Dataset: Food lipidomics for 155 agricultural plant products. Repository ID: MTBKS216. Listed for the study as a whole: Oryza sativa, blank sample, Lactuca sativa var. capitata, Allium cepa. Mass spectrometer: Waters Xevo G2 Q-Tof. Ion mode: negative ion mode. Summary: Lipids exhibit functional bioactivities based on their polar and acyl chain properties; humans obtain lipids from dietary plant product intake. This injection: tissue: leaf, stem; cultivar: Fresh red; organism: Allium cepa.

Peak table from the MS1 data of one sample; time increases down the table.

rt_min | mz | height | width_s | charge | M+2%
12.86 | 169.8788 | 4.2e2 | 1 | - | -
12.86 | 110.0410 | 2.3e2 | 3 | - | -
12.87 | 174.9572 | 7.0e2 | 2 | - | -
12.87 | 696.4589 | 4.4e2 | 1 | - | -
12.87 | 324.7165 | 3.0e2 | 3 | - | -
12.88 | 146.8753 | 2.3e2 | 2 | - | -
12.88 | 219.8474 | 5.9e2 | 3 | - | -
12.88 | 136.0514 | 2.4e2 | 2 | - | -
12.88 | 322.7202 | 4.6e2 | 3 | - | -
12.88 | 180.9202 | 3.8e2 | 2 | - | -
12.89 | 130.9649 | 4.3e2 | 1 | - | -
12.89 | 137.0040 | 2.2e2 | 3 | - | -
12.89 | 669.4540 | 5.0e2 | 5 | - | -
12.89 | 142.8835 | 2.8e2 | 2 | - | -
12.90 | 158.9731 | 2.6e2 | 2 | - | -
12.90 | 673.4742 | 2.3e2 | 3 | - | -
12.90 | 697.4829 | 2.8e2 | 5 | - | -
12.91 | 224.8951 | 3.4e2 | 2 | - | -
12.91 | 672.4701 | 6.1e2 | 3 | - | -
12.91 | 221.8428 | 2.1e2 | 2 | - | -
12.92 | 109.0381 | 6.0e2 | 2 | - | -
12.93 | 320.7169 | 6.1e2 | 8 | - | -
12.93 | 160.8410 | 4.0e2 | 1 | - | -
12.93 | 324.7144 | 2.9e2 | 6 | - | -
12.93 | 137.0085 | 2.6e2 | 2 | - | -
12.93 | 670.4485 | 2.5e2 | 2 | - | -
12.93 | 158.9800 | 2.2e2 | 1 | - | -
12.94 | 162.8424 | 4.6e2 | 2 | - | -
12.94 | 221.8385 | 3.1e2 | 3 | - | -
12.95 | 219.8477 | 6.1e2 | 3 | - | -
12.95 | 182.8360 | 2.7e2 | 2 | - | -
12.96 | 819.5124 | 6.6e2 | 2 | - | -
12.96 | 219.8420 | 3.3e2 | 3 | - | -
12.96 | 304.9154 | 4.6e2 | 2 | - | -
12.96 | 693.4435 | 3.0e2 | 2 | - | -
12.97 | 144.8807 | 4.4e2 | 4 | - | -
12.97 | 112.9980 | 2.7e2 | 3 | - | -
12.97 | 189.8599 | 2.0e2 | 2 | - | -
12.97 | 695.4607 | 4.6e2 | 2 | - | -
12.98 | 134.0369 | 4.1e2 | 1 | - | -
12.98 | 691.4305 | 2.7e2 | 2 | - | -
12.98 | 670.4601 | 2.0e2 | 3 | - | -
12.99 | 226.8974 | 2.7e2 | 2 | - | -
13.00 | 160.8401 | 2.6e2 | 2 | - | -
13.00 | 142.8793 | 3.6e2 | 3 | - | -
13.01 | 261.8874 | 2.7e2 | 2 | - | -
13.01 | 693.4451 | 3.6e2 | 1 | - | -
13.02 | 180.9242 | 4.1e2 | 3 | - | -
13.02 | 187.8650 | 2.4e2 | 2 | - | -
13.02 | 130.9655 | 4.2e2 | 1 | - | -
13.02 | 162.8428 | 2.0e2 | 1 | - | -
13.03 | 134.8687 | 2.8e2 | 2 | - | -
13.03 | 188.9701 | 2.3e2 | 4 | - | -
13.03 | 324.7159 | 2.0e2 | 2 | - | -
13.03 | 146.9640 | 3.6e2 | 2 | - | -
13.04 | 322.7132 | 4.8e2 | 1 | - | -
13.04 | 221.8424 | 5.9e2 | 2 | - | -
13.04 | 180.9194 | 3.5e2 | 2 | - | -
13.05 | 671.4589 | 5.4e2 | 4 | - | -
13.05 | 669.4467 | 3.7e2 | 6 | - | -
13.05 | 206.9718 | 2.2e2 | 2 | - | -
13.05 | 304.9136 | 5.2e2 | 3 | - | -
13.05 | 219.8462 | 5.1e2 | 5 | - | -
13.05 | 320.7213 | 4.8e2 | 1 | - | -
13.05 | 142.8873 | 4.6e2 | 1 | - | -
13.05 | 170.8683 | 2.0e2 | 4 | - | -
13.07 | 162.8396 | 3.5e2 | 5 | - | -
13.07 | 123.0533 | 2.8e2 | 2 | - | -
13.07 | 146.9685 | 2.5e2 | 2 | - | -
13.08 | 210.9518 | 2.6e2 | 2 | - | -
13.09 | 219.8439 | 4.1e2 | 3 | - | -
13.09 | 137.0103 | 2.4e2 | 2 | - | -
13.09 | 320.7147 | 5.7e2 | 1 | - | -
13.10 | 210.9459 | 6.8e2 | 2 | - | -
13.10 | 322.7194 | 3.4e2 | 4 | - | -
13.10 | 109.0387 | 8.0e2 | 2 | - | -
13.11 | 671.4502 | 4.5e2 | 2 | - | -
13.11 | 320.7189 | 4.2e2 | 2 | - | -
13.11 | 146.9648 | 3.4e2 | 2 | - | -
13.12 | 188.9678 | 2.2e2 | 2 | - | -
13.13 | 166.9104 | 2.4e2 | 7 | - | -
13.13 | 219.8441 | 2.6e2 | 2 | - | -
13.13 | 162.8360 | 6.0e2 | 1 | - | -
13.14 | 121.0412 | 2.0e2 | 3 | - | -
13.14 | 187.8635 | 2.9e2 | 2 | - | -
13.15 | 322.7117 | 4.1e2 | 3 | - | -
13.16 | 130.9653 | 2.4e2 | 2 | - | -
13.16 | 162.8394 | 3.3e2 | 7 | - | -
13.17 | 160.8427 | 7.4e2 | 2 | - | -
13.17 | 180.9258 | 5.5e2 | 2 | - | -
13.17 | 219.8495 | 4.1e2 | 3 | - | -
13.17 | 144.8816 | 2.6e2 | 3 | - | -
13.18 | 252.9936 | 2.5e2 | 2 | - | -
13.18 | 112.9977 | 2.4e2 | 2 | - | -
13.18 | 276.7422 | 2.7e2 | 1 | - | -
13.18 | 693.4377 | 2.0e2 | 2 | - | -
13.19 | 324.7152 | 3.4e2 | 1 | - | -
13.19 | 278.7406 | 2.7e2 | 2 | - | -
13.19 | 669.4491 | 2.0e2 | 2 | - | -
13.20 | 187.8641 | 3.4e2 | 2 | - | -
